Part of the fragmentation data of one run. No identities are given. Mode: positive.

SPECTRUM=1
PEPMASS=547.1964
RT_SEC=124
n,m/z (Th),INTENSITY
1,233.081,16
2,234.080,2
3,337.102,100
4,338.112,25
5,339.121,2

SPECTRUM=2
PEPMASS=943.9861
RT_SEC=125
n,m/z (Th),INTENSITY
1,236.917,4
2,245.910,5
3,249.155,4
4,257.925,5
5,321.214,5
6,337.103,4
7,397.922,6
8,454.931,4
9,460.474,10
10,543.977,4
11,599.020,4
12,629.131,4
13,633.268,5
14,635.326,3
15,655.990,5
16,661.335,4
17,663.311,9
18,664.304,4
19,677.942,5
20,883.953,7
21,902.051,5
22,943.987,100

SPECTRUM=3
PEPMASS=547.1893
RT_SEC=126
n,m/z (Th),INTENSITY
1,233.077,12
2,234.082,2
3,262.110,3
4,321.934,4
5,337.008,4
6,337.038,5
7,337.105,100
8,338.052,2
9,338.113,28
10,339.110,5
11,423.934,2
12,427.082,3
13,451.949,2
14,487.013,2

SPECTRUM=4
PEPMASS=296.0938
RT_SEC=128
n,m/z (Th),INTENSITY
1,97.080,22
2,123.114,12
3,124.066,15
4,178.990,15
5,183.144,16
6,184.137,12
7,219.202,11
8,229.091,8
9,231.210,14
10,232.877,14
11,234.108,7
12,236.068,21
13,237.046,9
14,237.068,11
15,247.086,26
16,248.962,13
17,255.211,8
18,257.186,13
19,257.226,15
20,261.009,14
21,267.038,4
22,268.007,3
23,270.065,10
24,277.228,9
25,279.164,9
26,279.234,13
27,296.095,100

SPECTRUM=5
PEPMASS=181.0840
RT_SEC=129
n,m/z (Th),INTENSITY
1,147.114,11
2,159.974,16
3,163.082,19
4,177.977,17
5,181.081,100

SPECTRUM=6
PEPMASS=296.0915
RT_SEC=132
n,m/z (Th),INTENSITY
1,99.049,17
2,105.030,16
3,105.068,15
4,160.994,11
5,192.101,15
6,208.038,12
7,215.025,9
8,229.077,15
9,236.036,16
10,236.060,13
11,237.076,11
12,245.232,10
13,267.053,14
14,268.081,12
15,275.072,11
16,275.270,22
17,277.210,9
18,283.078,7
19,296.091,100

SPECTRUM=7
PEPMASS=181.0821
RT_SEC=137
n,m/z (Th),INTENSITY
1,108.091,18
2,110.061,9
3,110.994,12
4,145.112,15
5,157.976,11
6,159.006,10
7,159.933,16
8,159.963,32
9,175.977,18
10,177.950,12
11,178.115,19
12,179.050,9
13,181.084,100

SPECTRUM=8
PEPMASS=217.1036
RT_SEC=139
n,m/z (Th),INTENSITY
1,105.030,100
2,109.087,21
3,160.977,17
4,165.092,22
5,179.003,17
6,195.043,22
7,197.915,16
8,215.016,35

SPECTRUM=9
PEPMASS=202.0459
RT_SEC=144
n,m/z (Th),INTENSITY
1,185.036,9
2,185.052,12
3,202.048,100

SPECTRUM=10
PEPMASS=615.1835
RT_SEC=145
n,m/z (Th),INTENSITY
1,301.069,14
2,337.105,100
3,338.108,18

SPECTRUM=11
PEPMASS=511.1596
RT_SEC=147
n,m/z (Th),INTENSITY
1,156.003,3
2,233.025,5
3,233.078,100
4,234.056,3
5,234.081,16
6,235.069,7
7,239.102,5
8,241.151,2
9,261.016,4
10,271.035,3
11,272.038,2
12,287.130,2
13,293.033,3
14,301.031,9
15,301.073,25
16,302.038,5
17,302.066,4
18,303.056,3
19,303.079,7
20,321.107,4
21,337.073,3
22,338.096,3
23,401.152,3
24,495.231,3
25,509.076,3

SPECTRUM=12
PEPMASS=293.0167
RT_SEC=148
n,m/z (Th),INTENSITY
1,133.085,71
2,179.099,96
3,183.125,53
4,199.965,73
5,213.118,49
6,215.134,71
7,217.966,65
8,267.043,100
9,275.190,76
10,283.035,33
11,291.165,67
12,291.197,56

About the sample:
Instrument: maXis
Study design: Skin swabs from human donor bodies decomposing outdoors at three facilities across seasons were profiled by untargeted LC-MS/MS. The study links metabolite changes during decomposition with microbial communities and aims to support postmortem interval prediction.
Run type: pooled QC
Method: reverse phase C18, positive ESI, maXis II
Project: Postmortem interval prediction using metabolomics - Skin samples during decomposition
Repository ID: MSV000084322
